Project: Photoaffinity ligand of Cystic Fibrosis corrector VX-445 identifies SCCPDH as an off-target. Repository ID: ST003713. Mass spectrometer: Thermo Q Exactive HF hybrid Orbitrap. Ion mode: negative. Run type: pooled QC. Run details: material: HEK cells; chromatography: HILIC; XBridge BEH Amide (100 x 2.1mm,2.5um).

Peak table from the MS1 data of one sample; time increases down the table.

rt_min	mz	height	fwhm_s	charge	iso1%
13.98	180.973	8.9e4	4	-	-
13.99	90.010	5.2e4	7	-	-
13.99	146.938	8.5e4	16	-	-
14.02	158.978	3.2e4	24	-	-
14.03	104.025	4.5e4	74	-	-
14.03	90.010	5.5e4	6	-	-
14.05	104.025	4.5e4	8	-	-
14.05	162.839	2.9e4	30	-	-
14.06	89.024	8.8e4	6	-	-
14.07	107.025	5.5e4	3	-	-
14.09	78.959	1.3e5	2	-	-
14.09	89.024	7.7e4	1	-	-
14.11	112.985	2.3e5	10	-	-
14.11	190.928	1.2e5	16	-	-
14.11	107.025	5.2e4	5	-	-
14.13	180.973	1.0e5	4	-	-
14.13	146.965	5.1e4	14	-	-
14.16	112.985	2.2e5	2	-	-
14.16	109.040	3.9e4	3	-	-
14.16	146.961	3.0e4	67	-	-
14.16	190.928	1.3e5	4	-	-
14.17	146.938	8.7e4	13	-	-
14.18	109.040	3.8e4	4	-	-
14.20	158.978	3.0e4	102	-	-
14.20	104.025	4.2e4	9	1	7
14.21	112.985	2.1e5	2	-	-
14.21	90.010	5.4e4	7	-	-
14.22	112.985	2.2e5	3	-	-
14.22	190.928	1.2e5	1	-	-
14.22	146.965	5.0e4	1	-	-
14.24	146.965	5.3e4	4	-	-
14.24	121.040	3.4e4	16	-	-
14.25	89.024	8.4e4	17	-	-
14.25	106.041	8.2e4	15	-	-
14.25	107.025	5.9e4	4	-	-
14.25	95.025	3.8e4	33	-	-
14.26	112.985	2.3e5	3	-	-
14.26	178.977	4.0e4	31	-	-
14.26	112.985	2.3e5	3	-	-
14.28	190.928	1.2e5	2	-	-
14.31	112.985	2.3e5	1	-	-
14.32	190.928	1.3e5	4	-	-
14.33	112.985	2.2e5	1	-	-
14.33	178.977	4.1e4	1	-	-
14.34	146.965	5.3e4	4	-	-
14.36	78.959	1.4e5	11	-	-
14.37	190.928	1.2e5	1	-	-
14.37	106.040	5.9e4	1	-	-
14.39	146.965	5.4e4	8	-	-
14.42	180.973	1.1e5	18	-	-
14.42	106.041	6.8e4	6	-	-
14.42	121.040	3.5e4	18	-	-
14.44	112.985	2.3e5	2	-	-
14.45	89.024	8.1e4	1	-	-
14.45	90.010	4.9e4	2	-	-
14.46	78.959	1.3e5	6	-	-
14.46	180.973	1.2e5	4	-	-
14.47	104.025	4.3e4	11	-	-
14.47	191.019	7.8e4	6	-	-
14.47	107.025	5.5e4	6	-	-
14.49	106.041	8.6e4	5	-	-
14.49	109.040	4.4e4	22	-	-
14.51	190.928	1.3e5	10	-	-
14.53	78.959	1.3e5	5	-	-
14.53	178.977	5.1e4	13	-	-
14.53	112.985	2.3e5	6	-	-
14.53	89.024	8.6e4	6	-	-
14.54	146.965	5.5e4	5	-	-
14.54	154.974	2.6e4	51	-	-
14.55	90.010	5.5e4	12	-	-
14.55	191.019	7.8e4	1	-	-
14.57	146.938	8.9e4	17	-	-
14.57	160.841	4.0e4	8	-	-
14.58	190.928	1.3e5	6	-	-
14.58	180.973	1.3e5	3	-	-
14.59	191.019	7.3e4	5	-	-
14.60	107.025	5.6e4	8	-	-
14.61	112.985	2.3e5	5	-	-
14.62	91.030	3.2e4	18	-	-
14.64	78.959	1.2e5	8	-	-
14.64	90.010	5.1e4	5	-	-
14.65	146.938	8.6e4	2	-	-
14.65	106.041	7.5e4	8	-	-
14.66	178.977	5.1e4	6	-	-
14.66	91.030	3.2e4	18	-	-
14.68	191.019	7.5e4	3	-	-
14.68	180.973	1.3e5	13	-	-
14.69	146.965	5.1e4	2	-	-
14.70	191.019	6.8e4	1	-	-
14.70	146.965	5.7e4	5	-	-
14.70	178.977	5.0e4	3	-	-
14.72	84.009	2.4e4	264	-	-
14.73	78.959	1.3e5	3	-	-
14.73	112.985	2.3e5	8	-	-
14.73	89.024	9.0e4	18	-	-
14.73	191.019	7.2e4	4	-	-
14.73	83.025	3.0e4	138	-	-
14.74	146.938	8.7e4	7	1	3
14.75	178.977	4.8e4	1	-	-
14.76	90.010	5.9e4	8	-	-
14.76	107.025	5.5e4	3	-	-
14.76	190.928	1.3e5	4	-	-
14.79	146.965	5.0e4	1	-	-
14.79	109.040	4.4e4	14	-	-
14.79	112.985	2.3e5	5	-	-
14.79	104.025	4.6e4	13	-	-
14.80	78.959	1.3e5	1	-	-
14.80	146.965	5.4e4	2	-	-
14.81	191.019	6.9e4	7	-	-
14.82	106.041	8.9e4	15	-	-
14.83	178.977	5.4e4	3	-	-
14.83	107.025	5.4e4	6	-	-
14.83	160.841	4.2e4	13	-	-
14.84	190.928	1.3e5	5	-	-
14.84	78.959	1.2e5	4	-	-
14.84	146.938	8.8e4	12	-	-
14.85	90.010	4.8e4	2	-	-
14.86	146.965	5.7e4	3	-	-
14.86	121.040	3.4e4	13	-	-
14.86	180.973	1.3e5	2	-	-
14.86	162.838	4.4e4	2	-	-
14.87	152.978	3.3e4	68	-	-
14.87	178.977	5.5e4	7	-	-
14.92	191.019	6.8e4	5	-	-
14.92	160.842	4.0e4	3	-	-
14.92	106.041	6.9e4	2	-	-
14.93	89.024	7.9e4	13	-	-
14.93	107.025	5.2e4	4	-	-
14.94	190.928	1.3e5	4	-	-
14.94	180.973	1.3e5	4	-	-
14.94	146.965	5.5e4	1	-	-
14.94	164.956	3.2e4	58	-	-
14.95	106.041	6.7e4	2	-	-
14.96	190.928	1.3e5	1	-	-
14.96	104.025	4.5e4	17	-	-
14.97	178.977	5.2e4	2	-	-
14.98	191.019	6.4e4	2	-	-
15.00	180.973	1.3e5	7	-	-
15.00	106.041	1.1e5	11	-	-
15.00	146.965	5.9e4	7	-	-
15.00	152.978	3.1e4	2	-	-
15.01	191.019	5.9e4	2	-	-
15.05	112.985	2.3e5	5	-	-
15.05	107.025	5.7e4	7	-	-
15.07	90.010	5.5e4	4	-	-
15.08	190.928	1.3e5	10	-	-
15.09	78.959	1.2e5	4	-	-
15.10	146.965	6.0e4	2	-	-
15.10	109.040	4.7e4	13	-	-
15.11	180.973	1.4e5	5	-	-
15.11	162.839	4.3e4	14	-	-
15.11	178.977	5.3e4	10	-	-
15.11	107.025	4.9e4	4	-	-
15.14	146.965	5.7e4	2	-	-
15.14	152.978	3.4e4	47	-	-
15.14	106.041	7.2e4	2	-	-
15.15	180.973	1.4e5	13	-	-
15.17	112.985	2.4e5	7	-	-
15.17	190.928	1.3e5	5	-	-
15.17	160.841	4.7e4	4	-	-
15.18	146.965	5.7e4	4	-	-
15.18	90.010	5.4e4	7	-	-
15.19	107.025	5.6e4	4	-	-
15.19	78.959	1.2e5	5	-	-
15.19	106.041	9.7e4	4	-	-
15.19	178.977	5.5e4	3	-	-
15.19	104.025	4.6e4	8	1	8
15.19	89.024	8.3e4	10	-	-
15.21	146.938	9.2e4	6	-	-
15.21	146.961	2.4e4	48	-	-
15.22	107.025	5.3e4	5	-	-
15.22	109.040	4.2e4	12	-	-
15.24	106.041	6.4e4	3	-	-
15.25	190.928	1.3e5	3	-	-
15.26	191.019	5.7e4	1	-	-
15.26	190.928	1.3e5	2	-	-
15.26	178.977	5.4e4	7	-	-
15.27	146.965	5.9e4	5	-	-
15.27	164.956	2.9e4	19	-	-
15.27	160.841	4.8e4	8	-	-
15.27	91.030	3.4e4	26	-	-
15.28	89.024	7.8e4	6	1	4
15.31	190.928	1.3e5	4	-	-
15.33	78.959	1.1e5	2	-	-
15.34	90.010	5.5e4	10	-	-
15.35	106.041	8.3e4	2	-	-
15.36	107.025	5.2e4	1	-	-
15.37	116.025	2.9e4	322	-	-
15.37	180.973	1.3e5	2	-	-
15.37	190.928	1.3e5	2	-	-
15.38	107.025	5.3e4	4	-	-
15.39	89.024	8.8e4	4	-	-
15.39	104.025	4.3e4	6	1	7
15.39	93.009	2.4e4	75	-	-
15.40	78.959	1.1e5	6	-	-
15.40	146.965	5.8e4	1	-	-
15.40	190.928	1.3e5	4	-	-
15.40	109.040	4.4e4	25	-	-
15.41	112.985	2.3e5	3	-	-
15.41	180.973	1.3e5	2	-	-
15.41	106.041	7.8e4	6	-	-
15.43	95.025	3.6e4	78	-	-
15.44	89.024	7.9e4	4	1	5
15.44	121.040	3.5e4	59	-	-
15.45	112.985	2.3e5	6	-	-
15.45	146.965	5.8e4	2	-	-
15.47	78.959	1.1e5	6	-	-
15.48	107.025	5.2e4	2	-	-
15.48	178.977	5.3e4	12	-	-
15.48	160.841	5.0e4	12	-	-
15.48	180.973	1.3e5	8	-	-
15.50	146.965	5.9e4	3	-	-
15.51	89.024	7.7e4	3	-	-
15.51	106.041	7.3e4	4	-	-
15.51	90.010	5.6e4	6	-	-
15.54	178.977	5.0e4	1	-	-
15.54	174.956	2.3e5	10	-	-
15.56	146.938	8.8e4	20	-	-
15.56	89.024	7.2e4	2	-	-
15.56	107.025	5.8e4	3	-	-
15.56	180.973	1.3e5	2	-	-
15.57	91.030	3.2e4	5	-	-
15.57	112.985	2.3e5	4	-	-
15.58	146.938	8.9e4	17	1	3
15.58	106.041	7.0e4	4	-	-
15.59	78.959	1.1e5	4	-	-
15.59	146.965	6.7e4	8	-	-
15.60	178.977	5.6e4	2	-	-
15.60	104.025	4.5e4	21	-	-
15.61	107.025	5.3e4	3	-	-
15.64	90.010	5.7e4	8	-	-
15.64	160.842	5.3e4	1	-	-
15.65	112.985	2.3e5	7	-	-
15.65	190.928	1.3e5	5	-	-
15.65	191.019	5.1e4	10	-	-
15.66	162.839	5.4e4	10	-	-
15.67	102.949	2.3e4	643	-	-
15.68	90.010	5.6e4	2	-	-
15.69	178.977	5.6e4	4	-	-
15.70	89.024	7.8e4	11	-	-
15.70	174.956	2.1e5	2	-	-
15.70	146.965	6.1e4	2	-	-
15.72	90.010	5.0e4	2	1	6
15.72	160.842	4.8e4	1	-	-
15.73	91.030	3.3e4	12	-	-
15.74	180.973	1.4e5	13	-	-
15.74	78.959	1.1e5	8	-	-
15.74	174.956	2.1e5	1	-	-
15.74	106.041	8.1e4	5	-	-
15.75	109.040	4.0e4	2	1	8
15.76	146.965	6.3e4	3	-	-
15.77	160.842	4.4e4	1	-	-
15.77	78.959	1.1e5	2	-	-
15.77	89.024	7.6e4	3	-	-
15.78	174.956	2.2e5	4	-	-
15.78	190.928	1.3e5	3	-	-
15.78	90.010	5.2e4	3	-	-
15.79	107.025	5.4e4	10	-	-
15.80	146.965	6.6e4	1	-	-
15.80	178.977	5.8e4	7	-	-
15.80	89.024	7.3e4	3	1	4
15.80	109.040	4.3e4	6	-	-
15.81	180.973	1.3e5	1	-	-
15.81	90.010	5.3e4	6	-	-
15.83	107.025	5.8e4	5	-	-
15.84	160.842	5.2e4	1	-	-
15.85	146.965	6.5e4	4	-	-
15.85	191.019	4.5e4	6	-	-
15.85	104.025	4.3e4	1	-	-
15.85	90.010	5.5e4	4	-	-
15.86	106.041	7.5e4	4	-	-
15.86	174.956	2.1e5	3	-	-
15.86	146.938	8.7e4	3	1	3
15.86	89.024	7.6e4	4	-	-
15.87	190.928	1.4e5	7	1	4
15.88	174.956	2.2e5	3	-	-
15.88	180.973	1.4e5	6	-	-
15.88	191.019	4.6e4	4	1	11
15.88	104.025	4.2e4	2	-	-
15.90	158.978	2.6e4	12	-	-
15.92	190.928	1.3e5	3	-	-
15.92	107.025	5.5e4	3	-	-
15.93	146.938	8.9e4	6	1	3
15.93	160.842	5.0e4	1	-	-
15.93	90.010	5.0e4	6	-	-
15.96	180.973	1.4e5	5	-	-
15.97	106.041	7.8e4	8	1	6
15.97	174.956	2.2e5	4	-	-
15.97	190.928	1.4e5	2	-	-
15.98	146.965	6.8e4	6	-	-
15.98	178.977	5.9e4	19	-	-
16.00	121.040	3.5e4	30	-	-
16.01	174.956	2.1e5	2	-	-
16.01	89.024	7.8e4	3	-	-
16.01	107.025	5.3e4	3	-	-
16.01	109.040	4.5e4	11	-	-
16.02	206.972	4.6e4	134	-	-
16.03	146.938	8.8e4	2	1	3
16.03	180.973	1.3e5	3	-	-
16.03	90.010	5.3e4	4	-	-
16.04	106.041	7.9e4	4	-	-
16.07	107.025	5.1e4	2	-	-
16.07	116.025	2.6e4	30	-	-
16.07	146.965	6.4e4	2	-	-
16.07	160.841	6.0e4	13	-	-
16.07	158.978	3.5e4	365	-	-
16.09	90.010	5.2e4	4	-	-
16.13	146.938	8.7e4	10	-	-
16.13	89.024	7.6e4	8	-	-
16.14	107.025	5.0e4	4	-	-
16.14	106.041	7.8e4	11	1	7
16.14	91.030	3.2e4	15	-	-
16.18	90.010	4.9e4	3	-	-
16.19	78.959	1.0e5	5	-	-
16.20	89.024	7.4e4	3	-	-
16.22	190.928	1.3e5	8	-	-
16.23	104.025	4.8e4	32	-	-
16.23	89.024	8.0e4	7	-	-
16.23	154.974	3.3e4	133	-	-
16.25	174.956	2.3e5	34	-	-
16.25	107.025	5.4e4	3	-	-
16.27	112.985	2.3e5	6	-	-
16.27	180.973	1.4e5	5	-	-
16.28	84.009	2.4e4	129	-	-
16.29	146.961	2.3e4	29	-	-
16.29	162.839	5.8e4	9	-	-
16.29	116.025	2.7e4	50	-	-
16.30	178.977	5.6e4	14	-	-
16.32	190.928	1.3e5	7	1	4
16.32	146.938	8.7e4	9	-	-
16.32	106.041	8.1e4	7	-	-
16.33	107.025	5.3e4	8	-	-
16.35	78.959	1.0e5	7	-	-
16.35	90.010	5.2e4	7	-	-
16.35	89.024	7.7e4	1	-	-
16.37	146.938	8.5e4	2	-	-
16.38	89.024	7.2e4	3	1	4
16.40	106.041	6.3e4	2	-	-
16.40	162.839	5.6e4	4	-	-
16.41	95.025	3.9e4	39	-	-
16.42	109.040	4.3e4	21	-	-
16.43	107.025	5.2e4	2	-	-
16.44	91.030	3.2e4	10	-	-
16.44	190.928	1.4e5	15	-	-
16.44	90.010	5.5e4	7	-	-
16.44	104.025	4.5e4	1	-	-
16.45	109.040	4.1e4	2	1	8
16.46	78.959	9.8e4	11	-	-
16.46	146.938	8.9e4	6	-	-
16.47	178.977	5.6e4	5	-	-
16.48	146.965	6.8e4	13	-	-
16.49	91.030	3.2e4	12	-	-
16.50	121.040	3.4e4	7	-	-
16.51	106.041	8.7e4	9	-	-
16.51	109.040	4.8e4	12	-	-
16.51	180.973	1.3e5	2	-	-
16.51	90.010	5.4e4	3	-	-
16.51	95.025	3.7e4	8	-	-
16.52	206.972	4.8e4	47	-	-
16.54	146.965	7.4e4	4	-	-
16.55	104.025	4.9e4	15	-	-
16.55	90.010	6.1e4	3	-	-
16.55	89.024	7.7e4	7	-	-
16.56	180.973	1.4e5	3	-	-
16.58	107.025	5.5e4	5	-	-
16.59	90.010	5.8e4	4	-	-
16.59	107.025	5.4e4	7	-	-
16.60	146.938	9.0e4	8	-	-
16.60	146.965	6.5e4	2	-	-
16.61	94.005	2.6e4	561	-	-
16.62	178.977	5.2e4	2	-	-
16.63	160.841	6.6e4	17	-	-
16.64	146.965	6.6e4	4	-	-
16.64	78.959	9.7e4	2	-	-
16.65	162.839	5.9e4	13	-	-
16.66	146.938	8.2e4	2	-	-
16.67	109.040	4.1e4	3	-	-
16.68	106.041	7.7e4	4	-	-
16.69	78.959	9.6e4	3	-	-
16.70	106.041	7.4e4	1	-	-
16.70	90.010	5.3e4	5	-	-
16.70	190.928	1.3e5	7	-	-
16.70	146.965	6.7e4	2	-	-
16.71	162.839	6.1e4	7	-	-
16.71	95.025	3.5e4	6	-	-
16.72	106.041	7.2e4	4	-	-
16.73	146.938	9.1e4	9	-	-
16.73	146.965	6.9e4	1	-	-
16.74	191.019	3.6e4	111	-	-
16.74	107.025	5.4e4	5	-	-
16.74	109.040	4.5e4	12	-	-
16.75	112.985	2.3e5	5	-	-
16.76	91.030	3.1e4	8	-	-
16.77	190.928	1.4e5	6	-	-
16.77	146.965	6.6e4	2	-	-
16.79	174.956	2.2e5	10	-	-
16.80	146.965	6.7e4	4	-	-
16.80	89.024	7.9e4	21	-	-
16.82	162.839	6.1e4	10	-	-
16.82	91.030	3.4e4	11	-	-
